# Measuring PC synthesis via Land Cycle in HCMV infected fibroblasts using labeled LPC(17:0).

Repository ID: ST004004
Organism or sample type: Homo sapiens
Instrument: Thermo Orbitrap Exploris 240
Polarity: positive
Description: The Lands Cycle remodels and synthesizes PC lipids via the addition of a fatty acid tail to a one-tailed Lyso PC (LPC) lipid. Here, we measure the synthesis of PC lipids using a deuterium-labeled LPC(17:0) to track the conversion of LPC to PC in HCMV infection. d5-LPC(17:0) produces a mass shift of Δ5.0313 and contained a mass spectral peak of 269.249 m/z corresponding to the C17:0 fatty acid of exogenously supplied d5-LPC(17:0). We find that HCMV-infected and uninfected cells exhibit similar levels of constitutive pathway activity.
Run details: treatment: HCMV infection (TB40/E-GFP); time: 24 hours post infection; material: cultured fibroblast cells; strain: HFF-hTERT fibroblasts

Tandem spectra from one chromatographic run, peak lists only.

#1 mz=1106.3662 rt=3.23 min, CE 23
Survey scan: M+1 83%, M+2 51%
(202.079 54) (203.083 18)
(273.028 21) (413.134 19)
(485.810 23) (508.718 21)
(599.114 100) (600.120 40)
(722.310 24) (791.152 99)
(792.162 41) (884.894 20)
(1073.565 21)

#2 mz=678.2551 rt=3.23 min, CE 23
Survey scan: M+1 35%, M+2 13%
(202.078 100) (539.066 35)
(539.636 32)

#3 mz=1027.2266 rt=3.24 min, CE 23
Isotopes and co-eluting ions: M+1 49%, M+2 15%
(202.078 2) (599.115 1)
(600.123 1) (791.158 1)
(1027.226 100)

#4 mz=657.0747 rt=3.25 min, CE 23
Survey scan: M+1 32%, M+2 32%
(80.948 100) (127.909 4)
(173.072 4) (187.154 5)
(202.078 16) (203.084 4)
(264.812 4) (599.116 17)

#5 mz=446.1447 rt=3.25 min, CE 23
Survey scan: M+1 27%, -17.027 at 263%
(86.962 22) (87.873 23)
(148.048 22) (202.078 100)
(225.856 26) (298.239 26)

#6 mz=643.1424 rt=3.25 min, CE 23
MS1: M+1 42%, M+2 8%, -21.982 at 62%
(103.083 2) (122.013 2)
(199.233 2) (202.078 7)
(307.161 1) (315.668 1)
(321.984 1) (325.915 1)
(643.140 100)

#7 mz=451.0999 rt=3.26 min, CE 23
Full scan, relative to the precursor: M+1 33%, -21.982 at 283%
(60.998 2) (106.090 3)
(126.877 3) (145.059 3)
(199.075 15) (202.078 11)
(203.084 3) (211.963 2)
(373.113 3) (383.715 3)
(451.099 100)

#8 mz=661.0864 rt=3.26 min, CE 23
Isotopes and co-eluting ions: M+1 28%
(82.945 2) (156.869 2)
(184.955 2) (202.078 10)
(227.151 2) (565.672 2)
(661.086 100)

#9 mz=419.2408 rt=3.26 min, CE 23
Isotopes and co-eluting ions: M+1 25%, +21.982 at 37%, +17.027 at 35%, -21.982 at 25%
(61.959 1) (62.945 1)
(92.970 1) (135.180 1)
(202.077 5) (419.240 100)

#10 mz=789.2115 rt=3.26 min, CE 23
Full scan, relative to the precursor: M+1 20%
(148.827 2) (193.049 15)
(194.053 12) (195.055 6)
(202.077 10) (203.085 2)
(209.951 2) (538.908 2)
(599.117 5) (771.186 11)
(772.184 100)

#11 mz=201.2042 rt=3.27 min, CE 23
(112.900 1) (201.204 100)

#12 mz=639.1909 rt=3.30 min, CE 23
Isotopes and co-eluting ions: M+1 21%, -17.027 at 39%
(74.920 28) (74.936 25)
(81.030 27) (108.991 26)
(202.078 100) (244.213 27)
(301.988 29) (381.111 27)
(622.165 89)

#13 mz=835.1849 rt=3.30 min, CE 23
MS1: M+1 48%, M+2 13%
(190.075 1) (202.078 4)
(290.817 1) (319.113 1)
(355.068 1) (386.756 1)
(599.114 2) (641.755 1)
(696.915 1) (774.277 1)
(776.953 1) (835.184 100)

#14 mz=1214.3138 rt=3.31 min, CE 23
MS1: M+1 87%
(173.865 4) (193.050 9)
(198.115 4) (202.078 19)
(227.278 4) (385.092 9)
(412.437 5) (429.117 6)
(577.135 13) (599.117 27)
(621.159 8) (791.160 20)
(792.163 13) (1178.765 5)
(1197.284 100) (1197.454 8)
(1198.295 9)

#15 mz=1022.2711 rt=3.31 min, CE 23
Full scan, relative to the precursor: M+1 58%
(193.049 9) (237.075 2)
(385.092 9) (429.118 10)
(961.220 2) (1005.244 100)
(1006.246 5)

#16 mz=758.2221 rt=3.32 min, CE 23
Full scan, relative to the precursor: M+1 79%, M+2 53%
(149.045 9) (167.055 9)
(202.077 25) (221.085 15)
(225.044 6) (239.095 27)
(281.051 37) (295.103 10)
(299.061 100) (341.018 15)
(355.070 53) (359.029 42)
(381.222 5) (415.037 54)
(418.235 5) (429.089 68)
(503.107 64) (637.089 7)
(683.308 6)

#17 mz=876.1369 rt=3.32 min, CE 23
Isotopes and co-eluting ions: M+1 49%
(98.972 3) (163.864 3)
(202.078 11) (213.857 3)
(450.039 3) (471.219 3)
(594.086 3) (791.158 100)
(792.167 3)

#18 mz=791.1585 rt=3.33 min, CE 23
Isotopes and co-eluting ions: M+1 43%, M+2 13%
(791.157 100)

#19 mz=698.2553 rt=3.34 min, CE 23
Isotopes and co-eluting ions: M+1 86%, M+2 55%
(167.056 21) (198.043 19)
(202.078 100) (221.084 25)
(239.095 33) (295.104 57)
(322.773 19) (330.368 19)
(369.122 42) (685.271 26)

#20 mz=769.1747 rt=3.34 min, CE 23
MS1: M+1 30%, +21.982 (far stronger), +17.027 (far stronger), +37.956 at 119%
(149.023 3) (193.049 90)
(385.092 9) (769.176 100)

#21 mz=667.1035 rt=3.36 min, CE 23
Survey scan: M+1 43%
(74.595 15) (117.456 18)
(131.259 19) (184.544 17)
(196.343 18) (202.078 86)
(313.538 17) (321.630 18)
(338.485 18) (355.949 20)
(599.116 100)

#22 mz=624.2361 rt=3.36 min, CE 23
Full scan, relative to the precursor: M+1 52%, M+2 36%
(67.944 20) (137.179 17)
(154.870 16) (201.960 18)
(202.078 100) (267.765 19)
(311.141 17) (410.293 20)

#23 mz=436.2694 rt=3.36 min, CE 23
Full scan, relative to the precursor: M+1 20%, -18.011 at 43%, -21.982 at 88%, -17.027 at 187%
(62.934 24) (63.948 24)
(87.931 30) (161.924 31)
(202.078 100) (206.848 26)
(215.015 27) (218.002 25)
(249.909 25) (312.961 29)
(321.997 33) (338.887 27)
(417.110 27)

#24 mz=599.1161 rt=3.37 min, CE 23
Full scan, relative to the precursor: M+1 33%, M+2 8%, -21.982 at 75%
(202.078 1) (599.115 100)

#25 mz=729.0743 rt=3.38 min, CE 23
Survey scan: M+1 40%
(149.056 6) (202.078 25)
(536.661 6) (599.116 100)
(642.606 7)

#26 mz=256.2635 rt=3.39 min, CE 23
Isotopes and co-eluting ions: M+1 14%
(202.078 2) (256.263 100)

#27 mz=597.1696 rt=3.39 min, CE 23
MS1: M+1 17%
(98.878 27) (123.859 20)
(192.877 22) (196.166 19)
(202.078 100) (265.004 20)
(353.213 24) (580.146 58)

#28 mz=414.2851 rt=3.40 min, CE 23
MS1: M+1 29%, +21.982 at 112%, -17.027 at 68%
(136.851 14) (154.108 17)
(202.078 100) (339.153 20)
(374.985 18) (385.244 16)
(412.705 17)

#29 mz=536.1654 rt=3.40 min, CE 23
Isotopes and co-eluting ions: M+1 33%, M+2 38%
(56.930 20) (64.996 20)
(93.060 23) (202.077 100)
(235.887 21) (264.211 19)
(281.052 33) (299.062 67)
(306.951 23) (415.037 53)
(503.106 30)

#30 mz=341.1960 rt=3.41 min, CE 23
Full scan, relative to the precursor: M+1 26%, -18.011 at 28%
(80.948 41) (81.106 28)
(88.017 23) (126.987 27)
(136.881 22) (173.096 40)
(202.078 100) (280.352 25)

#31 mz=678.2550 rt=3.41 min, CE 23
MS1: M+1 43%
(79.015 30) (202.078 100)
(442.539 33) (536.814 33)

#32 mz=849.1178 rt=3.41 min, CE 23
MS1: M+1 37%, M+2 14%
(88.875 3) (116.969 3)
(117.091 7) (128.930 3)
(175.133 3) (202.078 11)
(306.777 3) (713.943 3)
(791.158 100) (792.172 5)

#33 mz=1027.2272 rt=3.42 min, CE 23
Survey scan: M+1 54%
(113.996 1) (202.078 1)
(203.083 1) (247.254 1)
(346.275 1) (368.794 1)
(599.114 2) (791.159 1)
(792.162 1) (971.456 1)
(1027.226 100)

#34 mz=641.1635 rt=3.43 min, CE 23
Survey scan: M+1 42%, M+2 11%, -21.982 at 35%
(99.931 1) (107.911 1)
(202.078 6) (252.112 1)
(259.099 1) (475.896 1)
(492.138 1) (615.158 1)
(641.162 100)

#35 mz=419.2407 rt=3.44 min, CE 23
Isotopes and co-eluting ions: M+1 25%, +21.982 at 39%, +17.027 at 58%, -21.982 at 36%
(56.952 2) (84.050 2)
(89.901 1) (104.868 2)
(132.148 2) (202.078 6)
(419.240 100)

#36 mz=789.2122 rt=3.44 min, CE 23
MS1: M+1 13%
(88.114 3) (184.916 3)
(193.049 16) (194.053 8)
(195.055 3) (202.078 16)
(425.743 3) (476.484 2)
(599.115 3) (771.183 13)
(772.095 5) (772.184 100)

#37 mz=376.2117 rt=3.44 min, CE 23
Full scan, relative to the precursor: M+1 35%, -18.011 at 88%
(51.035 25) (147.057 19)
(202.078 100) (203.081 20)

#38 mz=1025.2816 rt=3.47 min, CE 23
(106.936 7) (140.132 7)
(200.228 7) (202.078 24)
(202.915 6) (430.121 7)
(522.035 7) (599.116 27)
(791.157 21) (1007.243 9)
(1008.254 100)

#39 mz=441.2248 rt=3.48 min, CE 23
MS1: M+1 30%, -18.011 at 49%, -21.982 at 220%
(132.019 5) (202.078 18)
(202.092 4) (224.038 5)
(300.920 5) (311.130 9)
(312.133 8) (389.998 4)
(441.225 100)

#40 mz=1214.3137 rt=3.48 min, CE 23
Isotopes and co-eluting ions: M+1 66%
(193.049 14) (202.078 9)
(289.154 2) (385.092 9)
(429.118 8) (577.137 10)
(599.117 5) (600.120 3)
(621.160 11) (791.156 8)
(792.162 3) (824.157 2)
(1153.262 3) (1197.286 100)
(1198.288 9)
